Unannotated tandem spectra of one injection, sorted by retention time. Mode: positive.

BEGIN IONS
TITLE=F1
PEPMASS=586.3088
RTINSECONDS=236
86.1021 24
120.0843 34
129.1055 25
145.1001 20
147.1176 12
166.0527 17
173.0941 24
185.1660 100
186.1690 10
201.1219 9
213.1616 34
215.1405 10
229.1544 11
347.2285 11
END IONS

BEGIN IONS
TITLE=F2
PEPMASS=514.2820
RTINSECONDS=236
86.1029 38
120.0850 28
136.0793 25
159.0962 22
173.1315 38
185.0901 26
201.1239 58
213.0855 29
215.1399 21
301.1903 22
314.1545 22
337.2490 41
441.2005 22
462.2628 100
END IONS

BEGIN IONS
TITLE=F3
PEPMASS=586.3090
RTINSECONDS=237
86.1004 18
120.0828 18
129.1052 17
145.0990 14
147.1159 15
166.0524 18
173.0955 19
185.1660 93
187.1432 15
197.1286 19
213.1627 26
215.1402 16
584.2678 100
584.3375 14
END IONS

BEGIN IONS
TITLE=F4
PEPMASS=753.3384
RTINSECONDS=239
159.0965 7
187.1105 8
215.1465 7
227.0962 9
229.1613 11
279.1342 100
280.1389 16
283.1752 10
298.1754 10
381.1477 8
394.1658 20
525.2729 10
543.2971 9
751.3693 9
END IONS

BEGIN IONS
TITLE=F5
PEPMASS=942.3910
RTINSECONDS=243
369.1262 19
388.0965 19
473.1888 14
501.1805 37
502.1857 13
572.2180 33
573.2163 17
643.2581 62
644.2549 30
756.3430 41
757.3340 14
855.4189 21
930.3044 16
942.3954 100
END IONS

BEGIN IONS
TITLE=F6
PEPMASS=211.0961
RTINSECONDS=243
105.0383 100
106.0410 13
140.9611 5
149.0629 20
158.9697 6
160.9882 5
162.0167 6
174.9851 8
176.9832 11
198.1384 6
END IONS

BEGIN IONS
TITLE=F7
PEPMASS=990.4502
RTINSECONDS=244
129.1083 8
186.1242 13
261.1250 9
273.1547 8
348.1536 11
387.1663 14
420.2225 6
533.2773 11
643.3104 6
696.3342 20
697.3353 10
825.3735 13
826.3662 6
990.4567 100
END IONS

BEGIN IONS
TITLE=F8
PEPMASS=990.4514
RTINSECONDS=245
120.0842 15
129.1049 23
174.0597 15
187.1118 19
273.1549 25
279.1370 11
330.1212 10
387.1654 11
643.3257 11
696.3354 24
697.3611 11
825.3827 16
988.4437 11
990.4595 100
END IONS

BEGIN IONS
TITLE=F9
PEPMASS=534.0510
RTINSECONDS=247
110.0758 80
120.0853 45
126.0256 25
129.1053 71
173.1321 28
175.1222 42
215.1106 26
223.1556 80
226.1190 60
251.1480 86
335.2381 31
345.2213 100
458.3014 72
462.2630 38
END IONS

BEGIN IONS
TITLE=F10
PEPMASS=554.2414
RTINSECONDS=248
110.0734 1
120.0857 2
136.0799 1
148.0048 2
159.0917 1
226.1213 1
227.1823 1
500.2155 4
518.2225 10
519.2227 4
536.2342 31
537.2380 9
538.2296 4
554.2432 100
END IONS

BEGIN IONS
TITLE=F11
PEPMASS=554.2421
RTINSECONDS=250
148.0073 4
337.2520 2
462.2661 2
494.2256 1
500.2079 6
518.2249 12
519.2241 5
520.2210 2
536.2342 35
537.2392 9
538.2363 3
545.7393 2
552.2308 1
554.2438 100
END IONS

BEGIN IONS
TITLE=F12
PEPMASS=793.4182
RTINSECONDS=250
337.2509 4
355.2621 4
462.2666 43
463.2676 13
480.2769 100
481.2772 30
482.2777 10
498.2867 20
499.2908 5
516.2988 15
520.2682 5
538.2797 79
539.2825 18
540.2845 7
END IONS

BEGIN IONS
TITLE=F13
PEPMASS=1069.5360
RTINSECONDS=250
462.2595 14
480.2764 96
481.2838 29
498.2874 18
516.3025 32
538.2796 90
539.2831 25
1033.5184 22
1034.5249 22
1051.5328 20
1052.5293 14
1053.5627 21
1054.5690 16
1069.5385 100
END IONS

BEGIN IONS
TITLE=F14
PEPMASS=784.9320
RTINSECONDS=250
462.2634 26
463.2658 7
464.2667 4
480.2758 100
481.2787 36
482.2766 7
498.2855 15
499.2900 5
516.2971 26
517.3005 7
520.2671 4
538.2776 85
539.2816 20
540.2843 5
END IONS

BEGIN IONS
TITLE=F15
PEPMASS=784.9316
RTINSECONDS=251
337.2548 3
462.2650 23
463.2678 5
480.2761 100
481.2797 28
482.2798 8
498.2860 12
499.2900 4
516.2979 20
517.2976 9
520.2711 4
538.2797 87
539.2844 25
540.2853 9
END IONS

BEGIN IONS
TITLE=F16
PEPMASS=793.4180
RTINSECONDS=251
187.1079 4
337.2485 4
338.2570 4
462.2647 34
463.2693 8
464.2684 4
480.2754 100
481.2790 32
482.2811 6
498.2900 14
499.2895 6
516.2955 15
538.2809 73
539.2834 15
END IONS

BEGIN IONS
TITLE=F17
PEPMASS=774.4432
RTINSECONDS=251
337.2501 4
355.2634 3
462.2675 24
463.2658 7
464.2739 3
480.2758 100
481.2817 30
482.2779 9
483.2776 3
498.2888 17
499.2916 7
516.2990 22
517.2998 7
518.2951 3
END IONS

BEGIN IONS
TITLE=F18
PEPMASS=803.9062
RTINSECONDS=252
126.0220 5
462.2672 31
463.2693 15
480.2778 100
481.2782 27
482.2756 16
498.2860 23
516.2982 17
520.2628 7
538.2797 61
539.2882 28
540.2915 5
554.2678 5
560.2535 7
END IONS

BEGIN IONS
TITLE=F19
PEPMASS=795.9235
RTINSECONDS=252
126.0252 7
337.2503 7
355.2589 9
462.2656 34
463.2710 12
480.2777 100
481.2815 29
482.2805 9
498.2900 10
516.2994 9
520.2662 6
538.2799 80
539.2823 28
540.2842 9
END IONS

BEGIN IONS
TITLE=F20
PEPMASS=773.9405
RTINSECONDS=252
126.0251 4
337.2537 4
355.2612 4
462.2664 18
463.2687 5
480.2765 100
481.2782 31
482.2774 10
498.2875 19
499.2856 3
516.3007 12
517.3019 3
END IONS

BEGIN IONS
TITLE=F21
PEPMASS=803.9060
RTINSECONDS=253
126.0251 7
355.2619 6
462.2678 27
463.2692 6
464.2705 6
480.2759 100
481.2765 32
482.2787 10
483.2845 5
498.2860 14
499.2878 10
516.2928 8
538.2781 38
539.2825 14
END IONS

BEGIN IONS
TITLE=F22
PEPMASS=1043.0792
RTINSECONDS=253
462.2681 15
480.2763 100
481.2791 36
482.2842 9
498.2899 18
499.2935 9
516.2944 46
517.2983 10
538.2779 58
539.2864 24
540.2864 7
1031.5920 42
1032.5930 22
1033.6023 9
END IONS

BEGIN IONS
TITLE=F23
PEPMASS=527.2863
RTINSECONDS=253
126.0254 55
148.0068 100
161.1353 31
319.2364 22
337.2529 48
355.2601 21
462.2677 66
463.2705 28
480.2747 49
484.2378 25
502.2586 65
503.2642 34
520.2665 64
521.2668 22
END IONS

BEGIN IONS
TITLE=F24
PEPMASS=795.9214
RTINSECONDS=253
355.2621 5
462.2640 28
463.2700 11
464.2663 3
480.2764 100
481.2822 34
482.2726 13
498.2883 15
499.2937 3
502.2557 4
516.2964 5
538.2792 75
539.2819 28
540.2818 7
END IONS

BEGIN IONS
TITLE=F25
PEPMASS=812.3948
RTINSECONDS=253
337.2531 18
462.2656 31
463.2727 11
480.2754 76
481.2831 20
482.2765 12
498.2981 14
499.2915 10
500.2173 9
502.2603 19
520.2648 18
538.2793 100
539.2774 29
540.2677 11
END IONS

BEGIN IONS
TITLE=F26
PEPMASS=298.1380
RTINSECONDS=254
95.0922 16
105.0739 11
131.0824 8
157.1057 8
159.1186 12
163.9702 43
180.1012 7
181.9827 28
185.1311 9
199.9913 100
217.9987 41
253.2023 7
263.1811 7
270.1870 7
END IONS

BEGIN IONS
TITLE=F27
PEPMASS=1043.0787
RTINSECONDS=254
462.2657 12
463.2711 7
480.2755 100
481.2804 32
482.2829 10
498.2867 32
499.2898 6
516.2947 38
538.2804 66
539.2828 17
540.2819 7
1031.5933 45
1032.5925 25
1033.5890 12
END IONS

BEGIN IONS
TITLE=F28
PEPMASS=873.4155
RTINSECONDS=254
126.0258 22
388.0964 52
462.2652 29
463.2679 16
480.2738 97
481.2812 34
498.2833 18
501.1773 49
502.1943 29
538.2797 29
572.2214 100
573.2198 19
643.2548 68
644.2674 36
END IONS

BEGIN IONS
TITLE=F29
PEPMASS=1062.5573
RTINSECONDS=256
462.2680 13
480.2752 100
481.2809 29
482.2787 8
498.2838 26
516.2996 24
533.3286 8
538.2792 80
539.2760 16
540.2790 9
1031.5964 17
1053.5693 8
1055.5740 8
1062.5526 10
END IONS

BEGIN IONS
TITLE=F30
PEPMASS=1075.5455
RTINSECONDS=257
480.2798 59
481.2789 14
498.2828 17
516.3043 20
538.2785 100
539.2834 32
557.2112 12
560.2592 29
561.2512 21
1053.5907 15
1054.5443 16
1055.5399 13
1071.5566 21
1072.5443 31
END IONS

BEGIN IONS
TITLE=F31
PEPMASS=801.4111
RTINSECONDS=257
126.0252 8
462.2618 53
463.2789 10
464.2711 6
480.2741 100
481.2793 27
482.2803 10
486.2870 11
498.2867 17
516.3002 10
538.2808 31
540.2822 9
572.3043 10
615.3469 6
END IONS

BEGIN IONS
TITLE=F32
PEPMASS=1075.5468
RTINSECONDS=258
462.2579 12
480.2758 33
481.2681 19
520.2658 9
536.2543 10
538.2793 100
539.2823 25
558.2421 9
560.2595 89
561.2636 24
562.2664 9
1055.5505 14
1073.5421 12
1075.5425 27
END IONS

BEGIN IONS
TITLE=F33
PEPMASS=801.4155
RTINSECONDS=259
126.0258 10
462.2665 37
463.2672 14
473.2335 8
480.2730 100
481.2769 27
482.2732 9
486.2855 8
498.2890 25
538.2784 41
539.2776 13
540.2856 7
572.3180 16
573.3116 11
END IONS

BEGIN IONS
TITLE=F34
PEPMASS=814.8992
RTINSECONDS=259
208.0610 8
337.2562 8
462.2655 10
463.2705 9
480.2774 49
481.2711 11
502.2621 15
520.2664 17
536.2529 13
538.2787 100
539.2827 24
540.2836 12
811.9146 9
812.4025 15
END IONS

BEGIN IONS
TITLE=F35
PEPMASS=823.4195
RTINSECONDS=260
214.1207 28
280.1635 42
298.1719 31
394.2076 55
395.2095 25
412.2198 37
462.2719 20
480.2796 24
493.2758 100
494.2696 22
511.2842 42
538.2813 32
610.3263 31
611.3232 28
END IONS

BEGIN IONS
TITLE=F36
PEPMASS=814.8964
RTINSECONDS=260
462.2625 19
463.2600 17
480.2773 73
481.2757 18
496.2673 12
498.2742 12
520.2739 15
536.2432 19
538.2791 100
539.2904 36
540.2856 15
805.9326 11
812.8968 10
813.3908 11
END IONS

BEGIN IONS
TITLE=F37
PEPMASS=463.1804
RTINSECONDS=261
120.0860 23
126.0293 15
129.1064 13
136.0795 8
141.1092 14
143.0916 13
156.0776 10
159.0935 19
173.1344 9
178.1292 8
208.0665 18
214.1700 9
301.1487 12
463.1833 100
END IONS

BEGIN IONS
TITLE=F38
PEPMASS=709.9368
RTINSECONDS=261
186.1244 20
201.1253 9
214.1197 100
215.1248 7
229.1193 7
244.1657 29
245.1729 10
299.2065 33
327.2029 40
329.2151 7
357.2498 15
462.2800 11
480.2718 19
547.3472 17
END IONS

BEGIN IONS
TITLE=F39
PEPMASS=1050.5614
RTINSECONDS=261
480.2726 46
481.2768 10
496.2728 6
498.2834 25
499.2997 10
514.2864 6
516.2960 16
536.2635 43
537.2804 10
538.2809 100
539.2885 24
1031.5962 14
1032.5867 12
1033.6256 7
END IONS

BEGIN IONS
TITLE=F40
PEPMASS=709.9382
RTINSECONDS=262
186.1252 9
214.1197 100
215.1250 12
244.1670 36
245.1711 6
299.2057 24
300.2061 6
325.1866 7
327.2006 48
328.2049 12
357.2436 11
424.2467 6
480.2729 6
546.8449 8
END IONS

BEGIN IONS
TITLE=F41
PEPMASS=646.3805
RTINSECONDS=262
120.0860 5
126.0249 5
199.1813 7
215.1391 100
216.1432 14
217.1476 5
227.1773 22
552.2318 7
554.2427 49
555.2444 12
556.2407 4
568.1987 6
572.2510 14
644.0298 6
END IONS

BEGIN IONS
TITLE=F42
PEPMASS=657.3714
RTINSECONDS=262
120.0852 21
199.1830 30
201.1221 11
215.1377 67
227.1768 100
228.1760 27
263.1412 20
286.1781 11
340.2588 15
480.2896 13
488.2426 11
520.2714 10
600.2196 11
618.2353 9
END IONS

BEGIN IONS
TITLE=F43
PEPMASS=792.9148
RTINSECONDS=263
337.2465 10
355.2552 7
462.2672 43
463.2678 10
480.2760 100
481.2812 28
482.2848 10
496.2713 22
498.2862 23
499.2838 7
520.2568 11
536.2636 7
538.2818 60
539.2856 13
END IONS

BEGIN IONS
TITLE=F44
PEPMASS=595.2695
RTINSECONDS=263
129.1014 2
536.2357 11
552.2275 19
553.2331 5
554.2429 100
555.2444 25
556.2465 9
570.2360 9
571.2442 4
572.2555 27
573.2581 8
574.2567 3
END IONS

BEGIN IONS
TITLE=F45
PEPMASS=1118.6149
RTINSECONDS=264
353.2333 6
393.2212 5
462.2595 4
480.2816 7
481.2809 5
531.2576 12
532.2639 6
536.2681 4
538.2805 5
589.2921 3
860.3403 3
972.6059 3
1080.3446 4
1118.6285 100
END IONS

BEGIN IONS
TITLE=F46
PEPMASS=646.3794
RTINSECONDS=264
132.1062 11
215.1410 36
231.1013 11
243.1730 20
463.2630 12
552.2326 29
553.2371 28
554.2415 100
555.2377 21
556.2584 17
568.1992 16
570.2417 12
572.2596 47
644.0094 34
END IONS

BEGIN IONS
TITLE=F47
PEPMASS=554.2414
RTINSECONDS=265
136.0793 2
148.0051 6
500.2082 3
518.2216 8
519.2212 3
524.2405 3
534.2191 8
535.2231 3
536.2335 34
537.2379 13
538.2370 6
552.2288 69
552.7315 2
554.2426 100
END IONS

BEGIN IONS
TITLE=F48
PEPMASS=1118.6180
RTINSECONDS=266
284.1436 5
425.3123 9
489.3056 5
496.2639 5
531.2548 100
532.2548 29
533.2673 8
537.2692 5
538.2756 7
588.3693 11
694.3125 20
695.3227 11
793.3922 5
1118.6230 52
END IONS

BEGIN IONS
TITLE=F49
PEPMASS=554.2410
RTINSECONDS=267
148.0063 5
159.0978 2
500.2107 2
516.2081 3
518.2275 6
519.2115 3
534.2144 8
536.2336 28
537.2399 7
538.2319 4
544.2350 2
552.1651 2
552.2288 58
554.2455 100
END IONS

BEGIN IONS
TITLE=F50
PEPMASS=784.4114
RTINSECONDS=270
462.2685 91
463.2689 23
464.2836 35
480.2781 58
481.2755 26
482.2876 23
496.2655 17
498.2860 55
499.2860 17
516.3011 25
538.2758 100
539.2795 34
554.2452 31
560.2618 20
END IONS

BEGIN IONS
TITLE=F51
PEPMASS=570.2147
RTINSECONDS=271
110.0755 9
129.1079 9
183.1153 10
221.1309 9
245.1315 11
516.1888 100
517.1879 39
518.1893 12
534.1954 37
535.2145 11
550.1976 10
552.2084 18
554.2470 30
570.2209 21
END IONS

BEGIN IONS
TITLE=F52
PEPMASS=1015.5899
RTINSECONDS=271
462.2659 43
463.2650 13
464.2762 10
480.2758 56
481.2858 14
482.2860 11
498.2840 85
499.2912 19
500.2932 14
514.2794 10
516.2982 100
517.3026 35
518.2998 13
538.2817 23
END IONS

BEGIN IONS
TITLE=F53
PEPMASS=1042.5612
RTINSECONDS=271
462.2646 63
463.2728 14
480.2781 48
498.2841 100
499.2842 23
516.2999 96
517.3053 37
536.2693 16
538.2819 73
539.2758 24
540.2785 15
1031.5917 74
1032.5924 44
1033.5814 23
END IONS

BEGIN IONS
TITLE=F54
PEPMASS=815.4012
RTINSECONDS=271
462.2649 59
463.2680 17
480.2791 26
481.2802 19
498.2906 24
499.2880 20
516.2954 20
520.2688 23
521.2704 9
538.2861 100
539.2842 37
540.2739 14
560.2708 9
811.9058 10
END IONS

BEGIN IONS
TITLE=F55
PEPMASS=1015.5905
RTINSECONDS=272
337.2512 10
462.2635 100
463.2678 33
464.2734 18
465.2775 4
478.2673 4
480.2757 76
481.2773 26
482.2816 7
498.2863 54
499.2887 22
500.2927 6
516.2964 29
517.2980 6
END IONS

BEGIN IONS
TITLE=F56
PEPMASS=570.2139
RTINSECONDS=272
86.1010 10
221.1304 14
502.2055 9
514.1854 14
516.1832 100
517.1833 38
518.1954 12
533.2117 9
534.1962 60
535.1966 13
536.2331 9
552.2080 9
554.2063 9
554.2477 12
END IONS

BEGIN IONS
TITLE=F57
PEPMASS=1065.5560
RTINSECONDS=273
462.2664 75
480.2744 58
498.2896 100
499.2939 42
516.3004 80
517.2977 36
533.3247 29
538.2753 68
1031.5864 28
1033.5898 19
1051.5262 60
1052.5312 26
1053.5759 37
1054.5747 24
END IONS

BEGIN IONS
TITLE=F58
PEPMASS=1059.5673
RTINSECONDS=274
462.2693 62
480.2789 73
481.2822 21
498.2885 96
499.2927 29
516.2963 100
517.3011 37
533.3237 42
538.2812 56
539.2811 21
1031.5928 45
1032.5988 40
1053.5806 36
1055.5664 23
END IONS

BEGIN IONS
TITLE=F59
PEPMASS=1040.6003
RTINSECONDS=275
462.2639 28
463.2677 11
480.2784 25
481.2817 10
498.2842 41
499.2869 12
516.3000 53
517.2966 20
533.3200 14
538.2797 68
539.2825 17
1031.5916 100
1032.5940 46
1033.5959 29
END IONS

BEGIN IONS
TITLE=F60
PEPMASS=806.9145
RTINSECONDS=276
337.2505 20
462.2661 100
463.2662 39
464.2650 22
480.2779 83
481.2821 30
498.2853 66
499.2939 19
516.2957 27
517.3022 14
520.2718 14
538.2783 98
539.2842 28
560.2625 16
END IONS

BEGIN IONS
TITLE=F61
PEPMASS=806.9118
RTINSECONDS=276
337.2540 10
462.2661 100
463.2672 35
464.2680 14
480.2759 59
481.2820 17
498.2881 48
499.2950 25
500.2870 16
516.2968 28
520.2661 10
538.2781 66
539.2805 36
560.2657 13
END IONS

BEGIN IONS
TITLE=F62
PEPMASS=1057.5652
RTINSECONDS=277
462.2641 48
480.2735 30
498.2840 52
499.2878 16
516.2945 52
533.3250 26
538.2794 100
539.2849 44
540.2833 16
1031.5994 29
1032.5968 22
1053.5785 61
1054.5725 60
1055.5751 27
END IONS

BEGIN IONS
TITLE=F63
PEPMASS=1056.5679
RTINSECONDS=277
462.2650 34
463.2644 10
480.2752 23
498.2902 38
499.2901 12
516.2991 38
533.3232 11
538.2786 100
539.2853 32
540.2780 13
1031.5984 18
1053.5728 65
1054.5774 41
1056.5791 15
END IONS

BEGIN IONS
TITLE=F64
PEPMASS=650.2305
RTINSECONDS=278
129.1078 3
201.0530 4
225.1931 3
226.1993 3
253.1897 9
337.2562 4
367.1155 6
462.2624 9
554.2425 100
555.2445 28
556.2510 11
558.2405 3
572.2524 12
573.2574 4
END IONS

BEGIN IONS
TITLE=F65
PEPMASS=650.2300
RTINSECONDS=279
225.1976 2
227.1389 3
253.1926 4
352.2620 2
554.2434 100
555.2495 37
556.2503 15
557.2396 6
558.2455 2
572.2551 8
573.2534 3
END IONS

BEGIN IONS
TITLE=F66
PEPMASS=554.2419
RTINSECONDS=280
148.0070 5
337.2540 1
395.2508 1
413.2632 1
484.2465 2
500.2137 2
502.2624 2
518.2222 3
520.2715 1
536.2335 12
537.2355 3
538.2307 1
538.2791 1
554.2437 100
END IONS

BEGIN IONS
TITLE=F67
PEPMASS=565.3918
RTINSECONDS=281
129.1079 5
158.0945 5
175.1210 11
337.2480 6
494.3421 4
495.3319 3
516.1846 6
534.1942 5
536.2333 4
547.3848 5
554.2448 7
562.2620 4
563.2703 5
565.3936 100
END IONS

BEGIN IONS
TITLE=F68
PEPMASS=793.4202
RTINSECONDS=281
337.2510 11
462.2635 100
463.2661 26
464.2679 11
480.2762 76
481.2747 22
482.2732 10
498.2853 54
499.2889 17
516.2947 36
517.2975 10
533.3304 10
538.2764 80
539.2836 15
END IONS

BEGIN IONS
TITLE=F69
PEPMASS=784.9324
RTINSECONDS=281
337.2516 13
462.2645 83
463.2701 23
464.2739 10
480.2790 53
481.2737 21
498.2843 51
499.2863 16
516.2966 23
517.3027 8
520.2643 8
538.2819 100
539.2778 45
540.2773 15
END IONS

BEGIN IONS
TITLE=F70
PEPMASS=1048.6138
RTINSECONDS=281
337.2516 15
462.2673 87
463.2683 27
464.2771 12
480.2749 83
481.2755 27
498.2861 85
499.2918 29
516.2990 65
517.3009 17
538.2779 100
539.2834 19
560.2628 13
1031.5775 20
END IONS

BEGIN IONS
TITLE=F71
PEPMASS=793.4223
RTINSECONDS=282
337.2512 7
462.2644 100
463.2658 26
464.2667 12
480.2742 58
481.2801 17
482.2790 9
498.2877 50
499.2885 15
516.2965 27
533.3245 7
538.2803 66
539.2811 18
554.2460 10
END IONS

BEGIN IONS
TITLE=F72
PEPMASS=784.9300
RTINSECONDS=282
462.2613 69
463.2637 28
464.2777 16
480.2763 65
481.2814 14
498.2862 65
499.2889 20
500.2812 13
516.2974 35
520.2718 14
538.2784 100
539.2817 38
540.2659 15
554.2433 13
END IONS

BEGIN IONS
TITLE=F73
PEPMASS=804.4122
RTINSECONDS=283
462.2663 100
463.2715 29
480.2757 61
481.2794 27
498.2892 47
499.2860 15
516.2939 39
517.2970 16
533.3279 10
538.2787 64
539.2847 14
540.2845 12
554.2411 12
560.2542 13
END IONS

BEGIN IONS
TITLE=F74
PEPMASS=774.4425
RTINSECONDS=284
337.2466 17
462.2646 100
463.2699 28
464.2721 11
480.2769 71
481.2812 21
498.2879 56
499.2897 18
500.2893 7
501.2893 6
516.2958 33
517.3118 6
538.2818 16
554.2545 8
END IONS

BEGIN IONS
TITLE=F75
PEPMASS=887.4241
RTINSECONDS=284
302.1503 66
303.1456 28
337.2558 25
425.3123 25
462.2644 83
463.2640 24
465.2145 18
480.2740 29
489.2972 27
538.2758 32
554.2503 22
560.2578 18
564.2771 18
887.4277 100
END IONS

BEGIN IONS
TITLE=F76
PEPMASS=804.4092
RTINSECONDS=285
337.2475 11
462.2651 100
463.2675 33
480.2733 86
481.2747 29
498.2899 72
499.2889 17
516.2957 35
517.2950 15
520.2719 14
538.2808 77
539.2795 35
554.2411 20
560.2546 17
END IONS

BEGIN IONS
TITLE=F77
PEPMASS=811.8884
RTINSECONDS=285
462.2666 56
463.2874 10
480.2727 34
498.2837 34
516.2941 21
520.2615 17
524.2438 12
538.2811 100
539.2803 40
540.2739 15
554.2403 26
560.2524 11
793.8978 11
802.8747 11
END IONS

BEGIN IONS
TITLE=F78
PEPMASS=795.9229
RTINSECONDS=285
337.2506 12
462.2653 100
463.2697 45
464.2719 19
480.2780 64
481.2939 13
498.2878 48
499.2866 20
516.2998 39
517.3057 15
538.2815 79
539.2841 23
554.2455 43
570.2203 10
END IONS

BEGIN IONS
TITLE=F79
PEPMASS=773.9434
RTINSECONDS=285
337.2482 18
462.2649 100
463.2715 44
464.2634 13
480.2780 63
481.2759 13
482.2841 16
498.2856 86
499.2890 33
500.2875 11
516.2944 36
538.2860 19
554.2359 21
555.2463 8
END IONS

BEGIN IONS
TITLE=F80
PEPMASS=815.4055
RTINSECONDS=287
229.1491 15
337.2506 25
462.2633 56
463.2742 17
480.2698 20
498.2937 19
520.2630 20
537.1520 14
538.2776 100
539.2816 60
540.2922 15
554.2364 26
560.2581 25
561.2570 16
END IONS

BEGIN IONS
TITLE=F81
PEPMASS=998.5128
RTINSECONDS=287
307.1856 5
337.2512 12
462.2656 100
463.2683 26
464.2705 11
480.2765 60
481.2791 23
482.2776 6
498.2864 36
499.2898 10
505.2056 6
516.2992 18
517.2960 6
538.2794 9
END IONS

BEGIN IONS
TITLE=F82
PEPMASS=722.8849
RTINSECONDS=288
86.1018 23
187.0713 92
188.0793 17
254.1491 15
260.1963 16
272.1601 47
300.1532 100
301.1585 22
397.2039 22
462.2608 18
554.2514 16
573.2993 37
573.8185 36
574.3170 26
END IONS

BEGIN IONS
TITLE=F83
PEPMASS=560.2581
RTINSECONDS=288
244.0199 2
261.1103 2
337.2516 5
338.2550 2
363.1507 2
506.2248 3
516.1957 3
524.2339 5
534.1896 2
554.2448 12
555.2568 3
557.2452 4
558.2375 10
560.2622 100
END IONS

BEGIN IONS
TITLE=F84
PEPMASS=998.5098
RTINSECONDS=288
337.2513 23
338.2498 12
462.2642 100
463.2716 25
464.2716 23
480.2774 67
481.2661 12
498.2869 49
499.2940 12
516.3008 16
538.2744 13
539.2794 12
554.2361 12
560.2589 22
END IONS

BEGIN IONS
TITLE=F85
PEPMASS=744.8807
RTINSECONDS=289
130.0531 18
147.0784 100
185.1630 15
213.1599 16
229.1055 14
260.1613 84
261.1603 14
328.1828 14
342.1815 17
462.2711 19
480.2762 13
488.2536 93
489.2555 26
554.2441 20
END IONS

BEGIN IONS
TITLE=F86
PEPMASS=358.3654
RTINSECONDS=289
97.0339 3
119.0664 3
120.0841 3
142.0822 3
143.0842 3
184.2068 13
200.1978 4
202.2134 18
203.2274 3
212.1242 3
221.0871 3
274.1575 3
297.0398 3
358.3659 100
END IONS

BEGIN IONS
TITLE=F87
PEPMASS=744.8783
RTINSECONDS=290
130.0515 20
147.0783 100
148.0799 8
185.1675 14
201.1241 7
213.1578 20
260.1605 79
342.1857 14
355.2476 8
462.2661 14
488.2501 68
489.2578 18
554.2402 12
741.1994 6
END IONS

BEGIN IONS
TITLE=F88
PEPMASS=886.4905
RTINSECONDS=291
148.0061 8
261.1183 10
330.1315 11
337.2485 14
462.2677 29
464.2723 9
480.2708 8
538.2650 9
554.2430 100
555.2520 23
556.2626 9
560.2608 19
572.2548 15
886.4948 13
END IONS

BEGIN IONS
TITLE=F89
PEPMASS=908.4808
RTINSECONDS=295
462.2682 12
463.2638 6
502.2577 6
520.2734 5
538.2778 13
539.2852 8
554.2451 100
555.2567 20
556.2362 10
558.2601 5
560.2634 8
572.2551 6
573.2425 5
908.4728 6
END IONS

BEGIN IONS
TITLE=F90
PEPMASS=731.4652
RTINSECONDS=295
120.0770 7
129.1043 7
136.0820 9
173.1298 12
187.1104 11
201.1304 13
245.1204 8
377.2275 100
378.2339 14
379.2392 12
554.2472 42
555.2523 12
560.2598 11
638.1949 7
END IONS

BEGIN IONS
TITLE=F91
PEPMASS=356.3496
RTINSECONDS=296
95.0851 5
133.1026 8
134.1079 5
189.0320 5
198.1808 9
199.9848 5
200.1599 6
200.2013 51
202.2186 18
209.0511 5
215.1860 5
220.0225 5
333.0797 5
356.3504 100
END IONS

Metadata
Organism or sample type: Mus musculus
MS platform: maXis 4G
Run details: material: ileum; treatment: PLT bile acid gavage; extract: methanol-water (7:3)
Study: Bile acids gavage experiment
Tags: bile acids, mice
